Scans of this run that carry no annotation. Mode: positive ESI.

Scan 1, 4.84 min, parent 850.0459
strong (>30%): 808.007 808.993 850.057
medium (5-30%): 183.964 226.935 227.922 257.932 387.352 427.299 465.718 474.511 568.769 583.870 792.944

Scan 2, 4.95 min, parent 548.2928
strong (>30%): 548.292
medium (5-30%): 176.969 217.011 226.971 287.167 341.298 342.313 373.911 461.260 462.237 478.245 480.482 535.021 546.393

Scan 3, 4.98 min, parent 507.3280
strong (>30%): 507.330
medium (5-30%): 367.325 461.267 504.302 505.306 505.355
weak (<5%): 120.971 133.088 155.015 158.918 169.086 224.974 243.121 477.170

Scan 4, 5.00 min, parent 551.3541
strong (>30%): 551.356
medium (5-30%): 341.301 461.266 548.294
weak (<5%): 95.011 114.097 158.970 234.225 333.037 392.897 443.246 465.241 548.224 549.249

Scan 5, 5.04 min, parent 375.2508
strong (>30%): 375.249
medium (5-30%): 174.990 204.058 238.897 253.985 266.972 272.866 293.148 295.194 312.959 329.096 345.889 353.218 373.227

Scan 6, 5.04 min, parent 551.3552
strong (>30%): 551.351
medium (5-30%): 184.075 186.083 199.097 367.255 396.142 444.252 460.034 461.266 462.266 493.871 497.965 548.298 549.307

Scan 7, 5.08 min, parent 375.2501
strong (>30%): 375.251
medium (5-30%): 196.038 200.926 210.935 288.919 290.853 302.033 318.385 331.103 331.897 336.201 337.829 355.159 365.990

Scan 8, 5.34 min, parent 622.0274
strong (>30%): 622.030
medium (5-30%): 204.936 243.940 245.942 250.001 310.903 331.955 336.960 351.944 415.913 437.492 441.987 569.958 619.366

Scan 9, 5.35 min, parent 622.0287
strong (>30%): 622.026
medium (5-30%): 169.832 216.901 287.024 331.954 399.099 421.949 427.987 455.987 552.139 559.101 572.578 573.357 575.895

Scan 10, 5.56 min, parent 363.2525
strong (>30%): 363.250
medium (5-30%): 158.889 184.944 212.869 222.082 250.960 281.173 320.987 322.262 326.015 332.958 342.882 346.075 359.381

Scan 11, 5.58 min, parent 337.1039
strong (>30%): 337.107
medium (5-30%): 109.028 148.893 231.963 238.994 271.773 274.887 288.139 288.896 314.919 319.390 331.214 331.936 334.703

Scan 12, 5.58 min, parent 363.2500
strong (>30%): 363.247
medium (5-30%): 99.983 157.016 163.021 169.907 191.031 200.855 209.085 240.912 248.037 248.832 283.067 293.019 314.852

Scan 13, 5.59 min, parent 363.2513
strong (>30%): 363.249
medium (5-30%): 133.980 147.026 156.895 209.990 236.958 274.941 288.901 304.855 305.158 329.851 332.119 339.221 339.872

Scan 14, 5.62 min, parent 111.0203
strong (>30%): 96.009 97.011 98.007 106.015
medium (5-30%): 87.002 88.022 99.011 107.013 108.894 108.975

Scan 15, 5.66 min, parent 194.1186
strong (>30%): 194.116
medium (5-30%): 132.030 135.041 145.993 152.939 172.037 172.982 175.916 182.109

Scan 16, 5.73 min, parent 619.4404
strong (>30%): 619.442
medium (5-30%): 616.494 617.374
weak (<5%): 226.922 233.073 241.102 264.990 296.924 330.650 390.812 399.892 404.378 540.815 563.482

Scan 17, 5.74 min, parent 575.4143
strong (>30%): 575.415
medium (5-30%): 393.223 525.919
weak (<5%): 87.045 218.932 299.295 344.934 367.253 403.150 410.834 442.040 510.996 544.984 554.451

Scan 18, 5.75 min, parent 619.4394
strong (>30%): 619.440
medium (5-30%): 204.952 435.398 497.333
weak (<5%): 168.011 219.140 225.039 252.937 367.946 371.978 392.921 418.901 475.198 540.012

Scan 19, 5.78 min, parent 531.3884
strong (>30%): 531.385
weak (<5%): 89.062 239.046 349.819 350.198 362.938 387.264 411.369 456.256 460.382 479.531 511.004 526.925 527.001

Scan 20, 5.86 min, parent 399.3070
strong (>30%): 399.305
medium (5-30%): 176.944 183.977 196.954 214.912 226.919 246.988 302.903 306.904 337.001 345.005 356.895 359.035 374.193

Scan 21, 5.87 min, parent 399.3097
strong (>30%): 399.308
medium (5-30%): 135.008 141.166 172.975 197.916 215.011 220.972 300.889 311.993 359.267 379.469
weak (<5%): 171.953 191.003 256.987

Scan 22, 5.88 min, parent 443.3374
strong (>30%): 443.338
medium (5-30%): 220.977 244.885 276.890 279.016 287.940 314.024 338.996 356.259 369.135 374.822 419.970 423.954 436.401

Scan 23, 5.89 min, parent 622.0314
strong (>30%): 622.023
medium (5-30%): 204.988 215.900 292.938 311.949 331.959 332.940 391.155 505.784 540.001 600.859 606.031 619.436 620.374

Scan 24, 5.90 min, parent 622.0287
strong (>30%): 622.027
medium (5-30%): 204.971 206.979 257.156 291.942 369.967 393.971 404.467 504.363 509.886 517.943 541.043 561.203 619.432

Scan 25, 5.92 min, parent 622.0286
strong (>30%): 622.030
medium (5-30%): 232.920 248.920 254.865 318.050 337.103 337.979 376.071 393.935 430.841 509.193 540.543 578.598 619.442

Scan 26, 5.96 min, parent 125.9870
strong (>30%): 84.960
medium (5-30%): 84.936 98.974 101.947 102.977 116.974 122.042

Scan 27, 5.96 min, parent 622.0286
strong (>30%): 622.023
medium (5-30%): 229.952 285.174 289.941 305.078 309.955 336.969 351.897 382.989 457.985 476.571 484.725 580.183 619.454

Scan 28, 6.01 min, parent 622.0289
strong (>30%): 622.032
medium (5-30%): 166.982 182.033 331.963 342.239 358.974 376.849 392.979 402.941 411.993 455.989 489.101 591.575 619.372

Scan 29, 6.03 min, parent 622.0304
strong (>30%): 622.029
medium (5-30%): 220.970 243.936 245.939 382.796 393.962 540.021 541.018 544.105 564.978 573.350 619.363
weak (<5%): 168.000 288.933

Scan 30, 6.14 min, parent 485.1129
strong (>30%): 485.115
medium (5-30%): 222.968 223.061 299.072 328.874 351.935 400.132 406.933 417.305 421.902 440.815 475.090 479.267 482.392

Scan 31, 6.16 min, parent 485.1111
strong (>30%): 485.113
medium (5-30%): 97.103 228.892 231.835 294.973 314.968 339.300 375.366 398.875 417.152 429.058 436.953 441.044 482.317

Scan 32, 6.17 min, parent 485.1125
strong (>30%): 485.116
medium (5-30%): 87.045 143.102 278.978 353.304 356.933 364.837 408.961 416.186 418.134 418.935 432.865 437.243 445.520

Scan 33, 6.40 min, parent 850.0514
strong (>30%): 807.993
medium (5-30%): 245.936 316.872 394.452 563.970 587.459 623.693 675.995 680.274 747.100 807.878 808.984 809.024 850.047

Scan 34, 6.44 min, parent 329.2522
strong (>30%): 329.248
medium (5-30%): 82.080 109.102 155.071 169.104 177.159 193.123 202.966 211.058 228.971 229.204 269.238 282.274 327.294

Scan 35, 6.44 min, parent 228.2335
strong (>30%): 228.234
medium (5-30%): 81.075 83.086 93.075 100.991 129.971 133.966 147.953 180.176 181.016 205.954 210.227 214.121 225.980

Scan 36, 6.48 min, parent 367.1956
strong (>30%): 367.196
medium (5-30%): 133.977 185.043 223.059 232.882 250.928 284.969 290.061 293.137 339.054 343.892 345.916 348.170 355.842

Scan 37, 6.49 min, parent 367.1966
strong (>30%): 367.197
medium (5-30%): 95.084 107.091 181.055 227.079 229.008 277.119 278.956 286.926 303.912 329.911 330.930 333.393 343.998

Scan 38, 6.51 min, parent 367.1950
strong (>30%): 367.190
medium (5-30%): 135.004 141.027 148.971 188.174 191.082 278.951 292.995 320.888 329.245 331.120 333.140 342.897 344.870

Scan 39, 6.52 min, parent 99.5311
strong (>30%): 88.955 97.011
medium (5-30%): 82.963 88.004 88.996 96.009

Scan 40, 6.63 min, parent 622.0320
strong (>30%): 622.031
medium (5-30%): 85.025 204.975 207.877 229.021 247.920 343.198 354.950 363.259 415.985 445.009 479.151 558.017 619.451

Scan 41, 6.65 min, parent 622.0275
strong (>30%): 622.030
medium (5-30%): 247.933 285.950 300.151 308.866 333.953 403.164 437.860 516.752 550.921 560.752 576.997 600.992 619.359

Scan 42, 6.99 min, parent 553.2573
strong (>30%): 553.253
medium (5-30%): 85.030 254.858 338.997 351.156 361.994 387.660 411.924 419.196 431.791 527.985 537.510 537.993 539.491

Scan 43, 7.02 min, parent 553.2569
strong (>30%): 553.257
medium (5-30%): 117.961 119.954 163.037 256.913 311.962 356.670 440.097 465.786 522.689 528.989 537.009 538.516 543.971

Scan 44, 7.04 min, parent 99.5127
strong (>30%): 97.011
medium (5-30%): 89.999 92.948 96.010

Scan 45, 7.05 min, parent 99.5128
strong (>30%): 87.001 88.005 88.025 97.011
medium (5-30%): 79.023 96.007 98.008

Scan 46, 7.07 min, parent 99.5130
strong (>30%): 97.010 97.030
medium (5-30%): 74.937 79.000 81.068 88.018 96.012

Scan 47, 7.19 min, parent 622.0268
strong (>30%): 622.024
medium (5-30%): 212.917 326.933 332.956 378.777 397.955 410.870 431.301 452.193 475.998 497.025 540.001 558.023 619.369

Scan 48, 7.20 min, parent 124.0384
strong (>30%): 124.040
medium (5-30%): 112.018

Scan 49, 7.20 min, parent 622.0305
strong (>30%): 622.025
medium (5-30%): 245.946 285.953 347.977 504.466 510.022 534.599 538.295 540.006 600.972 618.625 619.328 620.370 620.406

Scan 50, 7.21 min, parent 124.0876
strong (>30%): 100.036 116.971 120.971 122.042 124.088

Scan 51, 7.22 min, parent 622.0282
strong (>30%): 622.029
medium (5-30%): 175.055 185.049 249.955 271.300 274.926 285.946 287.944 331.953 418.219 425.115 477.998 478.764 619.362

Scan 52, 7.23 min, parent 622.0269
strong (>30%): 622.030
medium (5-30%): 204.940 268.983 330.760 335.272 358.900 496.489 539.553 540.002 567.049 574.974 579.155 599.033 619.365

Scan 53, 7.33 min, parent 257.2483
strong (>30%): 257.251
medium (5-30%): 85.101 101.060 139.102 140.905 192.915 195.157 215.869 228.898 233.874 233.903 233.931 235.892 247.929

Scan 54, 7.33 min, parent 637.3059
strong (>30%): 331.218 337.023 393.089 581.246 582.240 637.305
medium (5-30%): 313.204 403.232 469.111 508.439 525.170 525.209 575.085 588.026

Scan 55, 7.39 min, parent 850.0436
strong (>30%): 808.000 850.043
medium (5-30%): 205.049 214.043 279.833 343.165 461.145 551.442 567.080 656.564 676.007 764.565 793.632 813.024

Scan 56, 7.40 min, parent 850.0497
strong (>30%): 807.996 850.049
medium (5-30%): 184.887 193.983 298.977 360.717 507.924 524.951 563.965 569.451 675.966 802.134 807.944 809.017

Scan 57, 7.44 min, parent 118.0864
strong (>30%): 118.085
medium (5-30%): 106.021
weak (<5%): 94.934 104.936

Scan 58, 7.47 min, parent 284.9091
strong (>30%): 125.963 140.997 210.922 220.943 233.875 236.886 250.883 251.911 261.895 263.883 265.254 279.083 279.866 279.908

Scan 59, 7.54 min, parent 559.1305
strong (>30%): 559.130
medium (5-30%): 225.063 227.051 300.062 389.320 394.845 416.724
weak (<5%): 236.927 248.025 283.253 309.779 322.175 373.103 500.983

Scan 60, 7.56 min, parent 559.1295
strong (>30%): 559.133
medium (5-30%): 299.065 422.484
weak (<5%): 87.049 168.988 223.055 224.065 225.060 261.003 280.034 373.088 442.200 489.129 508.557

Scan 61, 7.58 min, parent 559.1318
strong (>30%): 559.133
medium (5-30%): 227.038 297.076 357.070
weak (<5%): 145.010 181.119 225.033 226.067 284.028 292.929 299.085 305.025 375.087 517.751

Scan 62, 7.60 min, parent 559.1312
strong (>30%): 559.132
medium (5-30%): 227.039 283.026 301.064 302.066 357.066 373.106 457.120
weak (<5%): 169.050 209.014 284.036 287.007 300.075 552.210

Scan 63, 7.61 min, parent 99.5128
strong (>30%): 87.005 88.005 92.947 96.010 97.010 98.003

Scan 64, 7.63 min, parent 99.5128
strong (>30%): 97.011
medium (5-30%): 87.002 88.005 88.023 92.948

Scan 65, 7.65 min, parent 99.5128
strong (>30%): 88.004 97.010
medium (5-30%): 89.004

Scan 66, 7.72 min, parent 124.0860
strong (>30%): 124.088
medium (5-30%): 115.962 116.971 117.959

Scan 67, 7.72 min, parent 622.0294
strong (>30%): 622.023
medium (5-30%): 190.912 248.863 265.948 289.948 302.072 329.957 361.820 376.796 539.980 554.820 561.924 573.358 574.960

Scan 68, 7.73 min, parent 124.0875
strong (>30%): 124.090
medium (5-30%): 115.965 116.910
weak (<5%): 84.062

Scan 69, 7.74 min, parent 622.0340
strong (>30%): 622.033
medium (5-30%): 175.135 185.084 195.000 230.915 387.465 398.057 408.295 478.003 504.667 518.543 542.062 619.368 620.352

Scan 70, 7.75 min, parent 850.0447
strong (>30%): 808.008 850.042
medium (5-30%): 87.040 120.090 274.981 588.692 638.579 681.892 770.379 795.538 808.965 816.905 846.457 846.601

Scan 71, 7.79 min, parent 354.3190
strong (>30%): 331.303
medium (5-30%): 77.006 96.926 97.057 161.100 194.994 290.871 309.905 313.304 325.827 332.311 345.224 352.043 352.141

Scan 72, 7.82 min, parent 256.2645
strong (>30%): 256.264
medium (5-30%): 228.902 233.899 233.929 238.264 251.910
weak (<5%): 86.103 170.940 203.181 215.882 221.896 228.932 251.948 252.915

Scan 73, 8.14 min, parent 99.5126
strong (>30%): 97.010
medium (5-30%): 74.938 79.000 88.006 88.995 97.033

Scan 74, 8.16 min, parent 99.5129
strong (>30%): 97.010
medium (5-30%): 76.935 79.021 87.003 89.003 96.005 98.006
weak (<5%): 92.946

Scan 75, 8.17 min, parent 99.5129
strong (>30%): 97.010
medium (5-30%): 74.936 88.004 89.001

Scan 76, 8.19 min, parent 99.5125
strong (>30%): 97.010 98.008
medium (5-30%): 88.007 92.948

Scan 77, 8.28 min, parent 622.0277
strong (>30%): 622.023
medium (5-30%): 91.912 168.002 245.927 247.938 256.277 302.956 477.977 543.716 554.779 558.004 576.752 619.271 619.351

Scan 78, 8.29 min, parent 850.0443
strong (>30%): 808.005
medium (5-30%): 121.026 228.912 236.979 285.032 355.940 359.940 360.774 392.797 583.987 700.571 723.087 808.990 850.046

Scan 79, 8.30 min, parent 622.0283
strong (>30%): 622.022
medium (5-30%): 111.046 171.102 244.926 262.090 331.946 351.943 366.127 422.839 475.999 574.350 585.839 590.959 619.359

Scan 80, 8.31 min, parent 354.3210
strong (>30%): 331.305 332.309 354.317
medium (5-30%): 115.969 117.080 127.142 213.078 299.324 313.301 329.828 330.825 333.306 335.277 339.740

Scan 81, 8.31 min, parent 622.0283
strong (>30%): 622.028
medium (5-30%): 170.943 175.134 246.922 394.986 541.001 559.683 619.359
weak (<5%): 205.967 327.994 495.985 509.712 540.009 572.713

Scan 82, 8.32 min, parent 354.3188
strong (>30%): 331.304 351.834 354.319
medium (5-30%): 85.099 95.020 113.079 135.087 147.079 183.003 291.159 313.290 332.306 346.218 349.316

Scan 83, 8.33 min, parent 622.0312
strong (>30%): 622.030
medium (5-30%): 90.979 157.974 244.087 254.935 285.861 493.996 540.037 544.926 583.821 597.474 599.601 619.373 620.383

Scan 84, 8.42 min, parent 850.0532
strong (>30%): 808.000
medium (5-30%): 87.045 239.092 247.178 250.904 355.252 368.996 414.283 464.730 525.780 595.651 604.562 675.960 846.568

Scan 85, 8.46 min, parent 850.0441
strong (>30%): 808.001 850.055
medium (5-30%): 112.019 184.933 248.917 411.925 500.590 675.873 676.007 763.532 784.503 807.779 808.980 824.558

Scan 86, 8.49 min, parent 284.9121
strong (>30%): 261.897 281.900 283.285
medium (5-30%): 118.968 192.877 210.886 230.874 233.905 251.921 263.886 263.908 279.902 281.874 283.160

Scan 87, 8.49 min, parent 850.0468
strong (>30%): 808.000
medium (5-30%): 240.971 247.050 305.985 306.982 339.949 583.969 632.524 675.972 785.491 796.244 805.535 807.934 850.035

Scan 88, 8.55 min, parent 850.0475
strong (>30%): 808.004 850.038
medium (5-30%): 111.021 173.984 196.926 289.857 339.937 480.766 543.957 579.389 676.005 697.910 808.132 809.001

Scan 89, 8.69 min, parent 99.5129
strong (>30%): 88.005 97.011
medium (5-30%): 78.999 92.947

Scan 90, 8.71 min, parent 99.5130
strong (>30%): 88.002 97.010
medium (5-30%): 88.023 90.999 96.990 97.126 98.008

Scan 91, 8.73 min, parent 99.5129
strong (>30%): 88.003 97.007

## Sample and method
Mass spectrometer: maXis
Run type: pooled QC
Dataset: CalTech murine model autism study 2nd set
